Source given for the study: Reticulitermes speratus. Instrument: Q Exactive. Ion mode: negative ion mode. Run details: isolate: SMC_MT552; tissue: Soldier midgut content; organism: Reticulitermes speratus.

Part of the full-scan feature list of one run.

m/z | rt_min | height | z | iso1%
401.882 | 20.51 | 1.3e4 | - | -
518.832 | 20.53 | 1.6e4 | - | -
396.891 | 20.56 | 2.4e4 | - | -
466.330 | 20.59 | 1.5e4 | - | -
342.897 | 20.62 | 1.6e4 | - | -
264.030 | 20.62 | 1.5e4 | - | -
363.904 | 20.62 | 1.3e4 | - | -
504.803 | 20.66 | 3.1e4 | - | -
385.834 | 20.66 | 1.5e4 | - | -
453.883 | 20.66 | 1.5e4 | - | -
434.165 | 20.66 | 1.4e4 | - | -
406.847 | 20.68 | 1.7e4 | - | -
392.869 | 20.71 | 2.2e4 | - | -
336.880 | 20.71 | 1.5e4 | - | -
361.890 | 20.75 | 3.2e4 | - | -
233.931 | 20.75 | 3.1e4 | - | -
722.462 | 20.75 | 2.4e4 | - | -
342.007 | 20.75 | 1.5e4 | - | -
521.846 | 20.75 | 1.3e4 | - | -
242.176 | 20.78 | 2.9e4 | - | -
343.894 | 20.78 | 1.9e4 | - | -
374.895 | 20.78 | 1.6e4 | - | -
698.911 | 20.78 | 1.3e4 | - | -
492.805 | 20.81 | 1.5e4 | - | -
485.839 | 20.81 | 1.4e4 | - | -
346.873 | 20.84 | 1.4e4 | - | -
473.837 | 20.91 | 1.7e4 | - | -
424.910 | 20.91 | 1.4e4 | - | -
634.760 | 20.91 | 1.3e4 | - | -
226.927 | 20.94 | 1.4e4 | - | -
236.929 | 20.97 | 2.1e4 | - | -
338.888 | 21.00 | 1.3e4 | - | -
508.874 | 21.09 | 2.2e4 | - | -
475.811 | 21.09 | 1.7e4 | - | -
346.924 | 21.09 | 1.7e4 | - | -
298.247 | 21.09 | 1.5e4 | - | -
414.912 | 21.09 | 1.4e4 | - | -
439.815 | 21.09 | 1.3e4 | - | -
366.905 | 21.12 | 3.9e4 | - | -
311.852 | 21.12 | 1.9e4 | - | -
566.772 | 21.12 | 1.4e4 | - | -
550.799 | 21.16 | 2.2e4 | - | -
505.834 | 21.16 | 1.9e4 | - | -
340.907 | 21.16 | 1.5e4 | - | -
696.310 | 21.19 | 3.9e4 | - | -
706.266 | 21.19 | 3.8e4 | - | -
658.310 | 21.19 | 3.5e4 | - | -
758.281 | 21.19 | 2.7e4 | - | -
705.264 | 21.19 | 2.1e4 | - | -
680.291 | 21.19 | 2.0e4 | - | -
459.874 | 21.19 | 1.9e4 | - | -
421.841 | 21.19 | 1.8e4 | - | -
660.261 | 21.19 | 1.6e4 | - | -
308.907 | 21.19 | 1.4e4 | - | -
307.890 | 21.23 | 1.9e4 | - | -
447.923 | 21.23 | 1.4e4 | - | -
520.340 | 21.26 | 3.2e4 | - | -
258.983 | 21.26 | 2.0e4 | - | -
495.844 | 21.26 | 1.8e4 | - | -
306.919 | 21.26 | 1.3e4 | - | -
294.954 | 21.32 | 1.6e4 | - | -
496.157 | 21.32 | 1.4e4 | - | -
666.435 | 21.34 | 2.9e4 | 1 | 42
430.885 | 21.34 | 1.5e4 | - | -
488.809 | 21.34 | 1.3e4 | - | -
385.895 | 21.36 | 1.7e4 | - | -
290.934 | 21.36 | 1.4e4 | - | -
355.101 | 21.36 | 1.3e4 | - | -
344.979 | 21.36 | 1.3e4 | - | -
266.968 | 21.39 | 1.3e4 | - | -
442.166 | 21.42 | 2.2e4 | - | -
383.880 | 21.45 | 3.9e4 | - | -
416.847 | 21.45 | 3.7e4 | - | -
469.780 | 21.45 | 3.2e4 | - | -
467.189 | 21.45 | 2.6e4 | - | -
660.709 | 21.45 | 2.5e4 | - | -
480.852 | 21.45 | 1.3e4 | - | -
342.825 | 21.45 | 1.3e4 | - | -
327.955 | 21.48 | 2.1e4 | - | -
380.900 | 21.51 | 2.2e4 | - | -
310.880 | 21.55 | 1.7e4 | - | -
398.886 | 21.55 | 1.5e4 | - | -
459.333 | 21.55 | 1.3e4 | - | -
411.882 | 21.55 | 1.3e4 | - | -
278.987 | 21.55 | 1.3e4 | - | -
404.847 | 21.58 | 1.6e4 | - | -
384.863 | 21.62 | 1.5e4 | - | -
379.866 | 21.65 | 1.6e4 | - | -
518.832 | 21.65 | 1.5e4 | - | -
243.947 | 21.65 | 1.5e4 | - | -
280.926 | 21.65 | 1.4e4 | - | -
292.958 | 21.65 | 1.3e4 | - | -
424.868 | 21.68 | 1.9e4 | - | -
336.859 | 21.68 | 1.8e4 | - | -
442.882 | 21.68 | 1.7e4 | - | -
502.858 | 21.70 | 1.4e4 | - | -
433.332 | 21.72 | 1.8e4 | - | -
369.922 | 21.72 | 1.4e4 | - | -
505.835 | 21.75 | 1.4e4 | - | -
572.790 | 21.78 | 1.6e4 | - | -
371.850 | 21.84 | 1.5e4 | - | -
401.882 | 21.87 | 1.3e4 | - | -
273.893 | 21.89 | 1.5e4 | - | -
494.826 | 21.91 | 1.8e4 | - | -
376.891 | 21.91 | 1.7e4 | - | -
357.061 | 21.94 | 1.3e4 | - | -
340.907 | 21.97 | 1.6e4 | - | -
374.895 | 21.97 | 1.6e4 | - | -
520.776 | 21.97 | 1.4e4 | - | -
616.323 | 21.99 | 3.2e4 | - | -
657.506 | 21.99 | 1.9e4 | - | -
343.894 | 21.99 | 1.3e4 | - | -
480.990 | 22.02 | 2.1e4 | - | -
495.844 | 22.05 | 1.8e4 | - | -
547.154 | 22.05 | 1.7e4 | - | -
459.875 | 22.05 | 1.6e4 | - | -
325.906 | 22.08 | 2.8e4 | - | -
487.810 | 22.08 | 1.4e4 | - | -
410.176 | 22.14 | 3.1e4 | - | -
400.858 | 22.14 | 1.7e4 | - | -
493.205 | 22.17 | 3.0e4 | - | -
475.849 | 22.17 | 2.0e4 | - | -
469.780 | 22.17 | 1.5e4 | - | -
698.911 | 22.17 | 1.4e4 | - | -
361.971 | 22.17 | 1.3e4 | - | -
267.848 | 22.17 | 1.3e4 | - | -
236.929 | 22.19 | 2.3e4 | - | -
457.119 | 22.19 | 1.7e4 | - | -
346.924 | 22.19 | 1.7e4 | - | -
418.845 | 22.19 | 1.6e4 | - | -
384.935 | 22.19 | 1.5e4 | - | -
437.814 | 22.19 | 1.5e4 | - | -
295.043 | 22.19 | 1.4e4 | - | -
446.833 | 22.19 | 1.3e4 | - | -
447.923 | 22.19 | 1.3e4 | - | -
505.801 | 22.22 | 2.1e4 | - | -
404.848 | 22.22 | 1.6e4 | - | -
490.330 | 22.22 | 1.5e4 | - | -
315.050 | 22.22 | 1.3e4 | - | -
414.912 | 22.25 | 1.6e4 | - | -
323.910 | 22.25 | 1.4e4 | - | -
349.867 | 22.28 | 1.5e4 | - | -
280.983 | 22.31 | 2.8e4 | - | -
342.824 | 22.31 | 1.8e4 | - | -
231.871 | 22.31 | 1.6e4 | - | -
343.045 | 22.31 | 1.6e4 | - | -
1001.289 | 22.34 | 3.3e4 | - | -
377.938 | 22.34 | 1.5e4 | - | -
660.709 | 22.38 | 2.5e4 | - | -
310.880 | 22.38 | 1.4e4 | - | -
469.865 | 22.47 | 1.6e4 | - | -
406.847 | 22.50 | 1.9e4 | - | -
550.798 | 22.50 | 1.6e4 | - | -
480.852 | 22.50 | 1.5e4 | - | -
421.842 | 22.50 | 1.4e4 | - | -
428.838 | 22.55 | 1.5e4 | - | -
405.848 | 22.55 | 1.3e4 | - | -
221.842 | 22.55 | 1.3e4 | - | -
601.794 | 22.57 | 1.5e4 | - | -
508.779 | 22.57 | 1.4e4 | - | -
476.830 | 22.57 | 1.3e4 | - | -
485.839 | 22.60 | 1.7e4 | - | -
308.961 | 22.60 | 1.4e4 | - | -
465.304 | 22.63 | 3.8e4 | - | -
562.813 | 22.63 | 1.5e4 | - | -
608.810 | 22.65 | 1.7e4 | - | -
496.157 | 22.65 | 1.4e4 | - | -
502.858 | 22.65 | 1.4e4 | - | -
425.841 | 22.65 | 1.3e4 | - | -
443.865 | 22.71 | 2.0e4 | - | -
289.937 | 22.74 | 1.9e4 | - | -
337.952 | 22.74 | 1.4e4 | - | -
364.869 | 22.79 | 1.6e4 | - | -
424.868 | 22.82 | 1.9e4 | - | -
489.828 | 22.88 | 2.0e4 | - | -
353.855 | 22.88 | 1.3e4 | - | -
351.942 | 22.88 | 1.3e4 | - | -
253.919 | 22.90 | 2.0e4 | - | -
429.877 | 22.90 | 1.8e4 | - | -
401.882 | 22.90 | 1.3e4 | - | -
434.164 | 22.92 | 1.4e4 | - | -
542.822 | 22.95 | 1.5e4 | - | -
657.506 | 22.98 | 1.4e4 | - | -
265.851 | 23.01 | 1.6e4 | - | -
397.332 | 23.01 | 1.4e4 | - | -
595.480 | 23.04 | 3.1e4 | - | -
363.904 | 23.04 | 1.3e4 | - | -
533.807 | 23.07 | 2.0e4 | - | -
463.852 | 23.07 | 1.4e4 | - | -
398.886 | 23.07 | 1.3e4 | - | -
244.985 | 23.10 | 1.3e4 | - | -
424.911 | 23.18 | 1.6e4 | - | -
430.885 | 23.18 | 1.4e4 | - | -
520.777 | 23.18 | 1.4e4 | - | -
627.495 | 23.21 | 1.7e4 | - | -
422.945 | 23.21 | 1.6e4 | - | -
459.333 | 23.24 | 1.5e4 | - | -
614.829 | 23.24 | 1.4e4 | - | -
257.959 | 23.27 | 2.4e4 | - | -
311.852 | 23.30 | 1.5e4 | - | -
